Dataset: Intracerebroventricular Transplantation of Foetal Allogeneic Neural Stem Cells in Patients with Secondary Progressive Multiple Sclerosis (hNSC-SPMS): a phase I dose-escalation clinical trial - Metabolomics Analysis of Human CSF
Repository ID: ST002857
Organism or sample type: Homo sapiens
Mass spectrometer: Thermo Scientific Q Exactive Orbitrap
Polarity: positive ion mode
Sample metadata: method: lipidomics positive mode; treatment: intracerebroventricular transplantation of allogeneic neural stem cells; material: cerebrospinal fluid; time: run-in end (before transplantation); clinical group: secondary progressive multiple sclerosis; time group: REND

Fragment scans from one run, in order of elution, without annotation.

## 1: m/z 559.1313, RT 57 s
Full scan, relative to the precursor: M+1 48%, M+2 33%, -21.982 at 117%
50.9144 570
64.9258 720
76.9936 680
359.1792 839
452.9096 999
459.3208 879

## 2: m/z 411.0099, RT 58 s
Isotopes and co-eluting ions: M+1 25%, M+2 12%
67.0166 234
79.0709 233
104.9926 999
140.0725 274
190.8850 285
246.9798 253
247.0035 569

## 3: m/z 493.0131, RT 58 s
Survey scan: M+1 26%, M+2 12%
64.8985 760
97.0317 756
104.9929 999
136.1159 803
190.9040 819
212.1836 753
284.9321 814
468.7449 946
471.8389 849

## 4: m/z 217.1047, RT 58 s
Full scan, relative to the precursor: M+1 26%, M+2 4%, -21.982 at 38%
149.9158 191
157.8348 172
217.1043 999

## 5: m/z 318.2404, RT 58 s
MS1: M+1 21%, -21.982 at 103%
53.9167 395
63.8901 395
122.8816 468
139.8843 477
140.1124 483
279.0686 450
281.3466 569
299.9743 550
318.2397 999

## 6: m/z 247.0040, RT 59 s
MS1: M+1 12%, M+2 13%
81.0651 43
104.9927 999
124.0874 47
136.1722 46

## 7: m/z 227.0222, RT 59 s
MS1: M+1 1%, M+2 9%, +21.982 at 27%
62.9826 681
69.0615 125
103.0067 135
121.0169 735
139.0273 391
144.0320 999
162.0430 536
163.0636 498
176.0268 180
181.0744 385
213.1037 138

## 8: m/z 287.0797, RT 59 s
51.1073 583
53.7735 702
57.6234 579
59.4807 710
59.6775 648
62.9826 600
99.4970 687
128.9537 999
180.3506 743
228.4858 727

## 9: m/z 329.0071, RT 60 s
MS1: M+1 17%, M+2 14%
104.9927 999
118.9122 42
227.0225 51
247.0032 84
276.1930 64

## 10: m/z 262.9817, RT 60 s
74.9038 79
104.9927 824
119.0192 691
132.1260 92
137.0295 576
161.0416 144
161.0661 999
179.0767 589

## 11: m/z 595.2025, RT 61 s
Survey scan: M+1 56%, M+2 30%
50.9610 466
59.0614 999
83.9713 595
130.9502 557
315.3388 659
406.6947 650

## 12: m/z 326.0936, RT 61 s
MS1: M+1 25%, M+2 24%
87.9474 204
106.9822 227
135.9516 262
205.7926 216
206.8609 222
233.1638 226
261.0291 999

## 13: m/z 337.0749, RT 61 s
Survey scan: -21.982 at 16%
56.1545 62
85.1730 60
98.6488 58
166.7747 72
190.6399 73
287.5065 74
337.0740 999

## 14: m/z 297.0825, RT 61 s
77.9213 55
91.0581 273
97.0173 63
164.1406 53
196.9865 50
225.0422 138
266.9990 160
281.0516 229
283.0305 999

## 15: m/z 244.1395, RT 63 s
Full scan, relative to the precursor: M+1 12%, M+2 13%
101.0088 126
119.0191 999
137.0296 686
142.0350 695
160.0454 345
161.0407 55
161.0659 944
179.0764 871
184.0818 82

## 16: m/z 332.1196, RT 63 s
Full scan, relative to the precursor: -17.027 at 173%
55.9388 470
60.0937 498
68.1662 556
70.9328 527
71.1250 519
72.2328 520
85.3895 613
88.4452 611
91.4776 550
169.2328 658
223.0644 999
225.3725 691
306.6171 736
315.5107 722

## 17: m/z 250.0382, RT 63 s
56.8889 425
139.9187 392
209.9041 438
227.0218 763
227.0413 720
229.0007 999

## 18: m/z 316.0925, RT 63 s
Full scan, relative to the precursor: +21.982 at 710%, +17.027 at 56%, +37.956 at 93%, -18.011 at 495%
92.9922 855
128.9693 910
178.9686 886
193.8816 866
224.0674 904
228.1287 999
249.0275 970
281.7353 955

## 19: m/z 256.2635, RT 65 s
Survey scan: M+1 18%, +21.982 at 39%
52.2791 285
62.0763 370
71.1214 372
141.3203 444
168.5621 345
249.4091 415
256.2634 999

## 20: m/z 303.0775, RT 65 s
62.9824 524
64.0960 409
84.9840 413
86.9452 450
128.1108 465
167.8727 523
245.2483 584
261.0313 999

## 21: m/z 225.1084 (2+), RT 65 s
101.0090 79
119.0191 655
137.0294 445
142.0350 999
160.0454 539
161.0658 332
179.0762 310
227.0399 977
229.0203 114

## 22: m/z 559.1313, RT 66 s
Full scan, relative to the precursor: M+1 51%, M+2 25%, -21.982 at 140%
62.0938 627
64.9592 689
65.9090 773
118.1071 690
127.9143 720
308.1653 960
319.0959 999
530.0062 849

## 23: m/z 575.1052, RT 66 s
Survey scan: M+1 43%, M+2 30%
72.4248 862
99.0189 942
170.4898 734
183.1087 999
517.6817 917

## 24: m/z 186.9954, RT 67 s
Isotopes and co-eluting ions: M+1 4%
57.0628 48
81.0782 60
104.9928 999
110.8744 60

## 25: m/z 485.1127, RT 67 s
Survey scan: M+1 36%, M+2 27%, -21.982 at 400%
55.0695 397
356.8537 512
369.9297 560
485.1125 999

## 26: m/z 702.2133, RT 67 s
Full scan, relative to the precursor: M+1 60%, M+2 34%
56.0039 711
70.9459 831
107.9030 812
163.1719 846
167.0013 862
416.1008 999

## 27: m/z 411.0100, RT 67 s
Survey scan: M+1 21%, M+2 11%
104.9926 999
170.9153 375
247.0059 496
340.8062 456

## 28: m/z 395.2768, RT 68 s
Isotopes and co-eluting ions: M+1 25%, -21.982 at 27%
201.0411 130
296.0145 127
376.8257 169
395.2759 999

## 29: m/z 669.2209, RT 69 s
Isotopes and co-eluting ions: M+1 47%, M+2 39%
59.0609 910
89.0375 633
185.1867 757
447.2611 727
478.7170 835
519.9836 999

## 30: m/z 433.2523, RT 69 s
50.3609 633
59.0611 999
73.8204 496
76.3809 536
101.3790 636
115.4289 593
126.8225 632
186.9958 769

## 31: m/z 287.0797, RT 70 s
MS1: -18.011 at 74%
54.0686 223
62.9826 236
81.0408 252
177.1632 278
227.0217 999
227.0408 588
229.0013 565
231.8446 307
247.0130 556
281.7489 308

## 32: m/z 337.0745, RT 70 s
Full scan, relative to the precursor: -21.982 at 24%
53.9001 23
126.8774 29
174.1968 34
242.1586 30
251.7401 27
337.0748 999

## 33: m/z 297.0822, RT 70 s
73.0477 82
91.0579 247
225.0428 148
265.0193 47
266.9990 193
281.0506 281
283.0302 999

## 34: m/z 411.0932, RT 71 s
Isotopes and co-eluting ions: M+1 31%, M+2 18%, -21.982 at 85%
51.9701 7
54.0103 8
93.0031 9
104.9925 14
123.9449 10
214.7655 9
411.0934 999

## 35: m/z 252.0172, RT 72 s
53.9036 60
57.9980 59
72.8850 60
87.0871 65
150.0448 121
154.0944 67
167.0554 557
168.0556 999
170.0356 82
210.1035 295
229.0007 465
229.0213 84
230.9984 148
247.0120 326

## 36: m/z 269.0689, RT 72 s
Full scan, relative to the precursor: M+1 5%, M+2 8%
56.0640 76
104.9928 999
167.0556 468
209.1018 138
227.0221 854
227.0405 210
229.0025 430
245.0328 129
247.0112 203

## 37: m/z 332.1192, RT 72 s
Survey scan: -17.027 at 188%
100.2774 233
199.9692 236
223.0638 999
225.0439 482
233.7163 249

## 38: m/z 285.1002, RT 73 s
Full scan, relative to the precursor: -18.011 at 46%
224.0651 45
225.0426 999
225.0618 573
226.0433 104
227.0211 176
227.0402 995
229.0002 48
229.0200 75

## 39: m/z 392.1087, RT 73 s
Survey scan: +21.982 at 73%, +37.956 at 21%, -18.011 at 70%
73.0478 219
91.0580 999
149.0239 190
167.0559 215
207.8625 189
224.0646 195
225.0613 289
226.0413 251
226.0619 383
227.0401 389
301.0620 222
302.0596 383
345.9761 400
360.0245 245

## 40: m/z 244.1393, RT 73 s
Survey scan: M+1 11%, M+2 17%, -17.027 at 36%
101.0092 86
119.0192 999
137.0295 665
142.0350 547
160.0454 276
161.0659 804
179.0766 658
184.0830 54

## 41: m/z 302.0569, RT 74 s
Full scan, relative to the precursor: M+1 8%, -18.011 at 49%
56.8896 57
62.9147 77
71.0718 71
104.9224 90
162.1547 82
186.0616 75
291.2560 86
302.0600 999

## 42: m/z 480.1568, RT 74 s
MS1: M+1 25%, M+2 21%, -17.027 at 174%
91.0579 999
102.0245 487
106.1314 484
182.0698 552
210.8241 543
307.9150 549
469.4984 529

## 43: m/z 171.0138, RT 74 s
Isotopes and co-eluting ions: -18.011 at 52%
56.9479 317
72.0451 376
77.9340 379
83.8880 384
89.0715 999
97.9527 331
112.9917 360
128.8565 390

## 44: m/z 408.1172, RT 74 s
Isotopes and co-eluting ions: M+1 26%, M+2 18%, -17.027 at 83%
52.9056 64
73.0478 174
91.0580 999
210.9292 90
342.9975 236
344.9752 294
359.0287 686
378.0411 100
390.1048 81

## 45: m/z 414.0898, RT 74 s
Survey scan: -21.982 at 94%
91.0579 397
95.1099 163
189.7982 204
215.1725 189
348.9380 199
414.0927 999

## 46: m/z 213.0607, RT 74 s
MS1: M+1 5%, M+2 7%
59.9733 401
71.1016 438
108.9817 612
117.9937 564
171.0148 700
171.0315 999

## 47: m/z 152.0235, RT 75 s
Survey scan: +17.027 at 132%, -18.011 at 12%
54.8554 871
59.1998 938
65.3075 999
119.5295 935
144.7480 913

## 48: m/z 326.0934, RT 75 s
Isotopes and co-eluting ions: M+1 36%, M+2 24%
52.0369 121
73.5833 171
81.6002 167
113.2897 175
125.3291 167
261.0311 999

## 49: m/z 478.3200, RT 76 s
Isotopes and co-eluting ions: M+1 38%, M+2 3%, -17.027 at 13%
59.9641 75
81.8757 91
96.8870 88
135.0809 203
145.1231 90
209.1174 357
283.7100 103
307.3655 109
440.1515 96
478.3236 999

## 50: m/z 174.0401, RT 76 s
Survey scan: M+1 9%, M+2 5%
62.7952 627
74.3179 732
75.2590 699
111.4370 754
121.7426 714
128.9223 853
133.7779 999
135.3374 852
169.0344 990

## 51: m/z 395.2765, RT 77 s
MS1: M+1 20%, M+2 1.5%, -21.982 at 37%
182.0507 104
314.0808 104
365.8538 102
375.3603 112
395.2770 999

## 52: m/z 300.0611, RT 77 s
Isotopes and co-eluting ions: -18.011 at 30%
90.9965 20
91.0581 33
199.9344 19
282.0520 38
284.0306 52
286.0286 78
300.0623 999

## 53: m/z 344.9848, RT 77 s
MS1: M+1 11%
79.9014 196
91.9604 185
92.8767 196
104.9926 836
201.2491 198
261.0308 999

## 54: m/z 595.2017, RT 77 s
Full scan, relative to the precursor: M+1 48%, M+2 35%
59.0612 999
61.0713 269
89.9617 279
255.8699 401
290.8291 307

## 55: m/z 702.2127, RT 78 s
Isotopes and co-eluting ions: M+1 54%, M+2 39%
105.0373 739
120.1324 813
171.8103 787
178.1086 760
355.0690 999
510.2782 794

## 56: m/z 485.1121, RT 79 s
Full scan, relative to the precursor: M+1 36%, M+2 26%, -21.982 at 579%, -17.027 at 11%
52.8356 716
58.7412 796
65.4831 731
65.5858 677
67.1008 777
67.8258 724
68.7777 774
89.5347 985
103.6283 835
104.9516 939
111.4201 906
310.7025 999

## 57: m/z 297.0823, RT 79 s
73.0476 107
91.0580 259
225.0425 152
266.9988 191
281.0508 289
283.0303 999

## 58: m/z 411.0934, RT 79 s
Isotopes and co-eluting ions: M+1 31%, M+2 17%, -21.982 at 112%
55.0094 18
59.0817 18
104.9930 39
203.2177 26
287.2395 24
411.0936 999

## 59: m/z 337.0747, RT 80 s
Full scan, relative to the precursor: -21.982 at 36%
78.1826 250
85.7929 218
139.6174 254
223.1209 238
337.0748 999

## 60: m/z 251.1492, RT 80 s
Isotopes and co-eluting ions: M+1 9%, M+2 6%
135.0809 99
149.0447 110
167.0555 999
209.1025 255

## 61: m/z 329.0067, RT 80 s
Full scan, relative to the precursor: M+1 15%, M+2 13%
68.9432 110
104.9929 999
108.0529 102
191.8505 113
207.0609 113
227.0224 194
247.0046 223

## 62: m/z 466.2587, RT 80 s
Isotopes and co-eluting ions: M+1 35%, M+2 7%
52.9348 524
78.9138 685
83.9547 566
153.8499 699
191.1076 999
291.8799 666

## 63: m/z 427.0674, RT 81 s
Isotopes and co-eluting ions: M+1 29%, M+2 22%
60.4523 739
97.2924 862
108.7021 999
176.4808 979

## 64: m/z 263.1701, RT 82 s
104.9928 303
119.0190 999
137.0294 632
145.0613 79
148.1033 67
161.0657 913
179.0762 617
203.1115 80
221.1471 66
238.0181 78

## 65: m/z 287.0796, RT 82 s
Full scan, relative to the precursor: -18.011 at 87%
69.0668 416
80.0800 419
81.9146 544
142.0926 506
227.0213 999

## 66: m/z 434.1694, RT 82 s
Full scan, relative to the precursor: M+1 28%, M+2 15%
53.8847 655
59.6737 799
61.5169 762
70.1514 776
118.6162 936
120.7711 804
152.7549 926
281.2271 999

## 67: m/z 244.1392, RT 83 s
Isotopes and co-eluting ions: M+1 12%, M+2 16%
101.0090 60
119.0191 999
137.0295 602
142.0350 664
160.0453 338
161.0658 905
179.0763 744
184.0817 46

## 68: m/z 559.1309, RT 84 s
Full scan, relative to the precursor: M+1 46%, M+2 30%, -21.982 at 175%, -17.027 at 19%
50.9107 775
64.9509 975
84.0554 790
204.1780 999

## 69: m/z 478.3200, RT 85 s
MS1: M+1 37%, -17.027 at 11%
58.0729 69
81.1114 87
88.0814 80
89.0311 89
122.8855 95
135.0808 159
209.1176 460
245.9630 89
295.2688 88
365.8463 97
403.3729 104
426.8936 88
478.3216 999

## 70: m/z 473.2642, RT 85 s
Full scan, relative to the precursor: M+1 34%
59.0613 999
79.9873 425
90.1277 437
113.0986 411
131.1007 398
342.0273 441

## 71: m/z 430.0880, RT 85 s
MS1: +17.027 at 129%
60.0673 504
70.0762 585
91.0578 999
210.8848 667
300.1773 830

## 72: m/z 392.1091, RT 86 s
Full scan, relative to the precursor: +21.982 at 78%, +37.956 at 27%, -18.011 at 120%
83.9749 731
149.0235 999
204.0068 710
302.0621 981
316.0689 827

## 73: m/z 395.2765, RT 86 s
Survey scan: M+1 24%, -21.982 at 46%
127.9899 307
152.9202 342
155.9395 329
284.0951 362
395.2762 999

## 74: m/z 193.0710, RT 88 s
169.0349 438
169.0524 999
170.0355 273
186.1301 242

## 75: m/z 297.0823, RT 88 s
73.0476 87
91.0579 212
225.0429 138
265.0203 47
266.9988 143
281.0510 270
283.0302 999

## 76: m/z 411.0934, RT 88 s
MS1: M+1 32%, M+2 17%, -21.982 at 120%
50.2728 17
51.3528 14
53.6125 16
55.5258 16
88.8443 16
104.9924 23
113.1319 19
135.2973 16
411.0934 999

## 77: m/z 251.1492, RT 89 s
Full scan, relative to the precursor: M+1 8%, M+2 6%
135.0804 58
149.0451 135
167.0554 999
209.1026 206

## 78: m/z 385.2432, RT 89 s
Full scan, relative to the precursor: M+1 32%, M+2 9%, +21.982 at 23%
74.9491 199
79.9528 232
154.9921 231
175.0454 999
240.8521 235
331.2047 227

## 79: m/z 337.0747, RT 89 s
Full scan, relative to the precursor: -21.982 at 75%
89.9741 731
120.9966 629
225.8559 647
337.0713 999

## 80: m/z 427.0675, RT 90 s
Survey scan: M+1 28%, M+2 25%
55.0621 744
58.8990 807
67.9326 800
85.0509 830
172.2076 999
194.8452 851
209.1677 809

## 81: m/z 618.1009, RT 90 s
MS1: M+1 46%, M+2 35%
55.4971 719
61.7523 720
69.0227 790
76.2319 799
122.2049 846
392.2484 999
392.7791 976

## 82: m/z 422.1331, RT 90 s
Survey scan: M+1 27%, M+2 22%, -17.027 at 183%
91.0576 999
102.1226 563
249.7900 480
354.4368 527

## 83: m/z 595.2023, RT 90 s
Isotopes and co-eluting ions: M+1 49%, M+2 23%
59.0613 766
85.1121 669
126.0402 647
140.9695 735
261.0171 771
403.1076 789
551.5935 999

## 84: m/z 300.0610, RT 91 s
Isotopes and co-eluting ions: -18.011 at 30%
53.9248 15
54.9815 15
81.0715 19
91.0581 31
93.0545 18
122.9542 18
206.9634 21
212.9578 21
265.8915 22
269.9958 34
282.0527 56
284.0314 73
286.0285 100
300.0623 999

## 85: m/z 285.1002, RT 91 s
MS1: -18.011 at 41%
57.0709 48
95.0857 43
225.0426 953
225.0616 561
226.0428 44
227.0212 149
227.0401 999
229.0002 69
229.0203 102

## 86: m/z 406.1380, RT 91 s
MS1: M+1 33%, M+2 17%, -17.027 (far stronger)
79.9391 858
108.1257 909
172.8318 839
199.1068 999

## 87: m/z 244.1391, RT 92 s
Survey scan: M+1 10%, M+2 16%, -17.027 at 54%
101.0088 61
119.0192 999
137.0296 708
142.0350 612
160.0456 353
161.0657 775
179.0764 770
184.0823 73
226.0623 47
228.0415 197

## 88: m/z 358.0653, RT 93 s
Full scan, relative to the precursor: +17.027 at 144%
73.0476 40
91.0580 163
93.0548 47
191.1071 53
282.0527 45
284.0309 72
288.0072 68
299.0617 163
300.0620 999

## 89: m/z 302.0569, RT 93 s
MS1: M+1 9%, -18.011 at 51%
224.0636 139
226.0441 163
284.0476 65
286.0275 82
302.0600 999

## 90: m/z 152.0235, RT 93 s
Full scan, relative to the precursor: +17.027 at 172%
55.0562 621
56.9097 707
137.0406 999

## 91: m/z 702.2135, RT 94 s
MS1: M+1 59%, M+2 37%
96.9733 908
148.9579 868
158.8340 814
359.0280 999
